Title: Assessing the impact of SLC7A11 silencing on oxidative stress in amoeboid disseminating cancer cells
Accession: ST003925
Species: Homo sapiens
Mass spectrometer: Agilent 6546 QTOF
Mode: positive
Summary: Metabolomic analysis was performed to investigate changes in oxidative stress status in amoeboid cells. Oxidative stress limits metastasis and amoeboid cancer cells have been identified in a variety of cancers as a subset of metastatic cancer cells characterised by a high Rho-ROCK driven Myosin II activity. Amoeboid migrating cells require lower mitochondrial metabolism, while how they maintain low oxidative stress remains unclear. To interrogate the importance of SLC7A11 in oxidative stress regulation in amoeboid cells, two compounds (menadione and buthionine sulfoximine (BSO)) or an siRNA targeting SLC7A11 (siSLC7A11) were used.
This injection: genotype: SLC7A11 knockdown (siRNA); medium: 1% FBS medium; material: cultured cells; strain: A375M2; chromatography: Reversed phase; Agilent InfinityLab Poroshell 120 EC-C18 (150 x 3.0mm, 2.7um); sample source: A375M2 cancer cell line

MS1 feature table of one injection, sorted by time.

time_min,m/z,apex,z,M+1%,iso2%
13.98,471.179,1.5e4,1,26,-
13.98,1208.873,7.5e3,-,-,-
13.98,1209.009,7.5e3,-,-,-
13.98,588.821,5.7e3,-,-,-
13.98,1208.605,5.3e3,-,-,-
13.98,1409.853,5.1e3,-,-,-
13.98,478.806,4.7e3,-,-,-
13.98,1278.050,4.5e3,-,-,-
14.00,1208.574,5.8e3,1,72,-
14.00,1209.166,5.5e3,-,-,-
14.00,1208.307,5.1e3,-,-,-
14.00,394.851,5.0e3,-,-,-
14.00,1208.459,5.0e3,-,-,-
14.00,1208.891,4.9e3,-,-,-
14.00,1409.687,4.7e3,2,106,-
14.03,420.206,9.6e3,-,-,-
14.05,341.154,5.8e3,-,-,-
14.06,374.906,5.1e3,-,-,-
14.06,579.365,5.1e3,-,-,-
14.08,186.220,1.5e4,-,-,-
14.08,648.751,4.5e3,-,-,-
14.10,263.123,8.5e3,-,-,-
14.13,282.890,6.6e3,-,-,-
14.20,447.289,2.0e4,1,30,-
14.20,126.935,7.3e3,-,-,-
14.20,305.154,5.6e3,-,-,-
14.21,295.150,4.9e3,-,-,-
14.25,202.214,8.9e3,-,-,-
14.26,289.138,6.3e3,-,-,-
14.26,490.294,5.6e3,-,-,-
14.28,235.203,5.8e3,-,-,-
14.30,252.863,5.5e3,-,-,-
14.31,117.930,9.4e3,-,-,-
14.31,475.321,5.7e3,-,-,-
14.33,424.108,1.1e4,-,-,-
14.33,456.823,8.7e3,-,-,-
14.35,536.278,2.4e4,1,27,-
14.35,514.296,1.5e4,-,-,-
14.36,239.965,6.9e3,-,-,-
14.36,267.117,5.6e3,-,-,-
14.38,589.448,1.3e4,1,42,-
14.38,218.887,8.2e3,-,-,-
14.38,632.788,5.2e3,-,-,-
14.40,360.271,1.4e4,-,-,-
14.43,345.308,2.1e4,-,-,-
14.43,355.329,9.3e3,-,-,-
14.43,235.128,6.4e3,-,-,-
14.43,632.783,5.1e3,-,-,-
14.45,450.806,7.7e3,-,-,-
14.45,538.398,6.3e3,-,-,-
14.45,440.858,5.9e3,-,-,-
14.46,214.926,1.1e4,-,-,-
14.46,467.391,8.5e3,-,-,-
14.48,311.189,5.3e3,-,-,-
14.48,270.276,4.8e3,-,-,-
14.51,626.240,2.0e4,1,32,-
14.51,332.597,1.2e4,2,36,-
14.51,664.195,7.3e3,-,-,-
14.51,710.191,7.3e3,-,-,-
14.51,643.265,5.9e3,-,-,-
14.51,323.591,5.4e3,-,-,-
14.51,840.149,5.0e3,1,66,-
14.53,321.144,1.3e4,-,-,-
14.53,336.176,9.9e3,-,-,-
14.56,281.096,6.6e3,-,-,-
14.58,337.196,9.6e3,-,-,-
14.58,334.292,5.2e3,-,-,-
14.60,497.339,6.8e3,-,-,-
14.61,226.251,9.1e3,-,-,-
14.61,126.054,7.2e3,-,-,-
14.61,183.111,6.3e3,-,-,-
14.61,155.080,4.9e3,-,-,-
14.61,585.400,4.8e3,-,-,-
14.61,362.324,4.6e3,-,-,-
14.63,318.298,6.1e3,-,-,-
14.66,213.144,8.5e3,-,-,-
14.66,373.216,6.6e3,-,-,-
14.68,518.317,1.2e4,-,-,-
14.68,491.127,6.1e3,-,-,-
14.71,214.926,9.7e3,-,-,-
14.73,496.336,2.2e4,-,-,-
14.73,212.116,1.1e4,-,-,-
14.76,119.084,1.3e4,-,-,-
14.76,191.105,1.2e4,-,-,-
14.78,172.168,7.0e3,-,-,-
14.81,434.841,1.2e4,-,-,-
14.83,326.866,6.5e3,-,-,-
14.85,355.329,7.9e3,-,-,-
14.85,553.364,4.9e3,-,-,-
14.86,271.272,1.2e4,-,-,-
14.88,211.141,4.9e3,-,-,-
14.90,279.154,9.5e3,-,-,-
14.91,313.355,2.4e4,1,22,-
14.91,285.287,7.5e3,-,-,-
14.91,453.207,6.6e3,-,-,-
14.93,320.329,5.9e3,-,-,-
14.93,396.894,5.4e3,-,-,-
14.95,301.282,1.1e4,-,-,-
14.95,240.230,7.9e3,-,-,-
14.95,567.273,5.0e3,-,-,-
14.96,202.923,1.0e4,-,-,-
14.98,340.279,1.1e4,-,-,-
14.98,295.067,8.2e3,-,-,-
14.98,522.350,4.8e3,-,-,-
15.00,539.150,1.3e4,1,28,-
15.00,240.134,1.2e4,-,-,-
15.00,230.246,1.0e4,-,-,-
15.00,218.152,5.5e3,-,-,-
15.00,303.135,5.2e3,-,-,-
15.03,255.112,5.9e3,-,-,-
15.03,431.194,5.8e3,-,-,-
15.03,399.211,5.2e3,-,-,-
15.06,362.323,1.4e4,1,26,-
15.06,384.306,8.8e3,1,29,-
15.08,186.220,1.2e4,-,-,-
15.08,238.251,5.0e3,-,-,-
15.10,196.915,7.3e3,-,-,-
15.10,268.298,5.5e3,-,-,-
15.10,283.309,5.1e3,-,-,-
15.10,255.277,4.5e3,-,-,-
15.11,548.336,7.6e3,1,32,-
15.11,326.314,7.2e3,-,-,-
15.11,266.282,5.7e3,-,-,-
15.13,397.339,1.7e4,1,28,-
15.13,382.340,6.1e3,-,-,-
15.13,224.236,5.3e3,-,-,-
15.13,626.768,5.1e3,-,-,-
15.15,331.247,1.7e4,1,27,-
15.15,240.230,1.5e4,-,-,-
15.15,349.180,5.2e3,-,-,-
15.16,343.293,1.7e4,1,23,-
15.16,110.008,6.4e3,-,-,-
15.16,519.145,6.1e3,-,-,-
15.16,365.274,5.1e3,-,-,-
15.16,501.193,4.6e3,-,-,-
15.18,450.807,7.1e3,-,-,-
15.18,519.311,6.2e3,-,-,-
15.21,400.199,8.2e3,-,-,-
15.23,246.125,6.6e3,-,-,-
15.23,341.313,4.9e3,-,-,-
15.25,323.303,8.2e3,-,-,-
15.25,523.175,8.1e3,1,43,-
15.26,339.175,5.9e3,-,-,-
15.26,359.237,5.3e3,-,-,-
15.30,339.132,8.0e3,-,-,-
15.30,320.850,4.7e3,-,-,-
15.31,317.151,7.2e3,-,-,-
15.35,250.176,1.2e4,1,23,-
15.35,258.880,9.1e3,-,-,-
15.35,353.386,7.9e3,-,-,-
15.35,132.080,6.2e3,-,-,-
15.36,389.091,5.8e3,-,-,-
15.36,275.235,4.8e3,-,-,-
15.38,773.269,1.0e4,1,60,-
15.38,471.217,9.3e3,-,-,-
15.40,485.232,8.8e3,1,26,-
15.40,353.313,5.3e3,-,-,-
15.41,441.206,2.0e4,1,24,-
15.41,200.236,1.4e4,1,25,-
15.41,664.192,4.8e3,-,-,-
15.43,244.261,1.6e4,1,19,-
15.43,414.330,1.0e4,-,-,-
15.43,254.246,7.8e3,-,-,-
15.43,332.328,6.0e3,-,-,-
15.43,258.277,5.3e3,-,-,-
15.46,501.386,2.0e4,1,30,-
15.46,227.124,1.7e4,-,-,-
15.48,353.155,5.8e3,-,-,-
15.48,327.130,5.2e3,-,-,-
15.51,301.073,1.5e4,1,27,-
15.51,279.091,5.0e3,-,-,-
15.51,587.401,4.7e3,1,43,-
15.53,320.202,1.2e4,1,35,-
15.53,311.304,7.2e3,-,-,-
15.55,263.234,6.5e3,-,-,-
15.55,443.229,4.9e3,-,-,-
15.56,435.151,1.1e4,-,-,-
15.56,426.160,5.8e3,-,-,-
15.56,242.282,5.0e3,-,-,-
15.58,412.350,4.9e3,-,-,-
15.58,293.203,4.9e3,-,-,-
15.61,503.314,5.3e3,1,40,-
15.63,418.876,6.1e3,-,-,-
15.63,441.206,6.0e3,-,-,-
15.65,475.388,6.1e3,-,-,-
15.68,626.239,5.3e3,1,48,-
15.71,367.134,6.6e3,-,-,-
15.75,244.261,7.6e3,-,-,-
15.75,367.150,6.1e3,-,-,-
15.80,381.186,1.0e4,-,-,-
15.83,276.266,5.2e3,-,-,-
15.83,295.089,5.0e3,-,-,-
15.85,387.319,1.3e4,1,36,-
15.85,228.267,1.3e4,-,-,-
15.85,387.138,6.3e3,-,-,-
15.85,441.205,4.9e3,-,-,-
15.86,228.242,1.1e4,-,-,-
15.88,273.089,1.5e4,1,28,-
15.88,214.926,7.8e3,-,-,-
15.90,280.261,8.8e3,-,-,-
15.91,315.298,1.2e4,1,24,-
15.93,391.206,5.1e3,-,-,-
15.93,611.240,5.1e3,-,-,-
15.96,773.267,9.5e3,1,38,-
15.96,330.276,4.6e3,-,-,-
15.98,467.156,9.3e3,1,30,-
15.98,270.277,7.2e3,-,-,-
16.00,418.879,4.8e3,-,-,-
16.01,304.885,7.4e3,-,-,-
16.03,272.256,1.2e4,-,-,-
16.03,102.091,1.1e4,-,-,-
16.03,244.225,5.0e3,-,-,-
16.05,563.372,1.4e4,1,32,-
16.05,214.927,6.5e3,-,-,-
16.05,389.180,5.2e3,-,-,-
16.06,553.365,1.9e4,-,-,-
16.06,402.319,1.5e4,1,29,-
16.06,329.314,1.0e4,-,-,-
16.06,342.386,5.9e3,-,-,-
16.06,296.181,5.6e3,-,-,-
16.06,273.144,4.9e3,-,-,-
16.06,288.288,4.6e3,-,-,-
16.08,265.103,6.2e3,-,-,-
16.08,469.178,6.0e3,-,-,-
16.11,326.376,2.1e4,1,33,-
16.11,664.196,1.0e4,1,36,-
16.13,337.319,1.3e4,1,25,-
16.13,242.283,5.2e3,-,-,-
16.16,341.386,1.6e4,-,-,-
16.16,410.371,1.3e4,1,42,-
16.18,524.295,8.3e3,-,-,-
16.20,309.083,8.9e3,-,-,-
16.21,789.241,5.5e3,-,-,-
16.21,389.280,4.6e3,-,-,-
16.21,789.252,4.6e3,-,-,-
16.23,278.254,6.3e3,-,-,-
16.25,337.123,7.9e3,-,-,-
16.25,546.277,7.0e3,-,-,-
16.25,413.334,5.9e3,-,-,-
16.25,394.852,4.9e3,-,-,-
16.26,538.249,1.5e4,1,33,-
16.26,298.868,6.5e3,-,-,-
16.28,270.277,1.5e4,-,-,-
16.30,214.927,6.3e3,-,-,-
16.30,380.324,5.8e3,-,-,-
16.31,434.332,2.3e4,1,27,-
16.31,271.186,1.9e4,1,18,-
16.31,628.198,6.7e3,-,-,-
16.31,283.272,5.3e3,-,-,-
16.33,317.151,2.1e4,1,16,-
16.33,342.370,1.2e4,1,31,-
16.33,486.163,1.0e4,1,31,-
16.36,310.157,1.1e4,1,32,-
16.36,417.279,5.3e3,1,38,-
16.36,335.099,4.6e3,-,-,-
16.38,355.329,1.8e4,1,29,-
16.38,302.303,1.1e4,-,-,-
16.38,348.324,8.8e3,-,-,-
16.40,340.355,1.5e4,-,-,-
16.41,545.336,5.6e3,-,-,-
16.43,390.307,2.0e4,1,29,-
16.43,329.314,1.1e4,-,-,-
16.43,351.298,1.0e4,-,-,-
16.43,369.343,8.9e3,1,21,-
16.43,338.126,7.7e3,1,32,-
16.43,331.166,7.5e3,-,-,-
16.43,323.267,6.6e3,-,-,-
16.43,268.262,6.4e3,-,-,-
16.43,353.150,6.0e3,-,-,-
16.43,346.309,5.8e3,-,-,-
16.43,228.267,5.5e3,-,-,-
16.43,531.079,4.8e3,-,-,-
16.45,522.352,2.1e4,-,-,-
16.45,339.152,2.0e4,1,31,-
16.45,277.178,1.9e4,1,23,-
16.45,262.141,9.7e3,-,-,-
16.45,574.457,6.7e3,1,29,-
16.45,509.097,6.0e3,-,-,-
16.45,333.135,5.0e3,-,-,-
16.47,313.319,7.0e3,-,-,-
16.47,258.278,5.0e3,-,-,-
16.47,374.160,4.8e3,-,-,-
16.48,342.371,1.4e4,1,25,-
16.48,316.319,1.2e4,1,32,-
16.48,107.085,1.1e4,-,-,-
16.48,244.262,4.8e3,-,-,-
16.50,555.373,6.8e3,-,-,-
16.52,544.333,1.4e4,-,-,-
16.52,648.223,8.4e3,-,-,-
16.53,523.355,6.3e3,-,-,-
16.55,301.254,9.3e3,1,28,-
16.55,272.293,9.2e3,-,-,-
16.55,409.144,7.7e3,-,-,-
16.58,229.140,4.7e3,-,-,-
16.60,462.839,5.2e3,-,-,-
16.62,282.278,9.9e3,-,-,-
16.62,261.129,9.0e3,-,-,-
16.63,437.190,9.0e3,1,34,-
16.65,504.374,2.1e4,1,38,9
16.65,300.287,1.9e4,1,24,-
16.67,342.371,2.4e4,1,23,-
16.67,489.300,1.3e4,-,-,-
16.67,327.118,6.4e3,-,-,-
16.67,249.155,5.8e3,-,-,-
16.68,434.843,6.6e3,-,-,-
16.68,500.402,5.3e3,1,53,-
16.70,769.298,9.1e3,1,38,-
16.70,475.322,6.6e3,-,-,-
16.70,104.106,6.1e3,-,-,-
16.72,323.303,5.4e3,-,-,-
16.73,270.277,1.6e4,1,16,-
16.73,268.273,6.9e3,-,-,-
16.73,447.122,6.8e3,1,32,-
16.73,172.169,4.8e3,-,-,-
16.75,372.118,1.3e4,1,25,-
16.75,114.091,6.8e3,-,-,-
16.75,273.223,6.6e3,-,-,-
16.75,898.316,5.2e3,1,57,-
16.77,382.341,4.8e3,-,-,-
16.78,299.181,1.1e4,-,-,-
16.78,348.323,7.9e3,-,-,-
16.78,217.103,5.7e3,-,-,-
16.78,540.397,5.6e3,-,-,-
16.78,570.363,5.4e3,-,-,-
16.78,335.217,5.2e3,-,-,-
16.80,555.365,1.0e4,-,-,-
16.80,118.085,5.1e3,-,-,-
16.80,628.197,4.5e3,1,38,-
16.82,515.279,1.9e4,1,32,-
16.82,927.666,1.5e4,1,64,-
16.82,245.076,4.7e3,-,-,-
16.83,414.267,2.3e4,-,-,-
16.83,429.237,1.4e4,1,32,17
16.83,267.278,6.3e3,-,-,-
16.83,547.352,5.0e3,-,-,-
16.83,1051.812,4.5e3,-,-,-
16.85,316.319,2.3e4,1,21,-
16.85,282.277,2.2e4,1,23,-
16.85,1051.793,1.3e4,1,63,33
16.85,569.360,1.2e4,-,-,-
16.85,369.344,1.1e4,-,-,-
16.85,464.381,1.1e4,1,39,-
16.85,445.180,6.7e3,-,-,-
16.85,105.953,6.5e3,-,-,-
16.85,1067.785,5.7e3,1,47,-
16.85,383.180,5.5e3,-,-,-
16.85,399.269,4.9e3,-,-,-
16.85,372.363,4.8e3,1,34,-
16.87,419.157,2.0e4,1,24,-
16.87,300.288,7.8e3,-,-,-
16.87,346.308,5.8e3,-,-,-
16.88,546.349,1.2e4,-,-,-
16.88,228.267,1.2e4,-,-,-
16.88,293.067,7.3e3,-,-,-
16.88,525.092,5.0e3,-,-,-
16.88,547.073,4.7e3,-,-,-
16.90,209.116,2.2e4,1,17,-
16.90,237.111,2.1e4,1,27,-
16.90,349.133,9.9e3,-,-,-
16.90,293.172,5.4e3,-,-,-
16.90,553.089,4.8e3,-,-,-
16.90,531.109,4.7e3,-,-,-
16.92,232.110,1.2e4,-,-,-
16.93,339.553,2.3e4,2,23,-
16.93,339.577,1.5e4,3,47,-
16.93,339.599,1.3e4,2,35,-
16.93,226.261,9.4e3,-,-,-
16.93,339.697,8.1e3,3,34,-
16.93,339.896,5.7e3,-,-,-
16.93,339.985,4.8e3,-,-,-
16.95,290.282,1.9e4,1,21,-
16.95,339.643,1.5e4,1,31,-
16.95,342.371,1.3e4,1,32,-
16.95,339.871,9.6e3,-,-,-
16.95,339.731,8.9e3,-,-,-
16.95,339.712,8.3e3,3,41,-
16.95,470.355,6.9e3,-,-,-
16.95,252.267,6.6e3,-,-,-
16.95,339.828,6.1e3,3,52,-
16.95,110.096,5.3e3,-,-,-
16.95,340.036,5.0e3,-,-,-
16.97,524.367,1.6e4,1,40,-
16.97,361.316,1.3e4,1,22,-
16.97,268.298,8.5e3,-,-,-
16.97,339.850,8.4e3,3,37,-
16.97,310.308,8.3e3,-,-,-
16.97,339.788,7.8e3,3,65,-
16.97,339.803,7.5e3,3,34,-
16.97,339.768,7.2e3,3,61,-
16.97,339.964,6.1e3,-,-,-
16.97,340.603,5.8e3,-,-,-
16.97,127.122,5.3e3,-,-,-
16.97,126.090,4.9e3,-,-,-
16.97,340.626,4.7e3,-,-,-
16.97,450.287,4.6e3,-,-,-
16.98,339.622,1.6e4,2,32,-
16.98,256.262,1.3e4,1,24,-
16.98,339.664,1.3e4,2,25,-
16.98,339.687,1.2e4,1,35,-
16.98,339.755,7.9e3,2,50,-
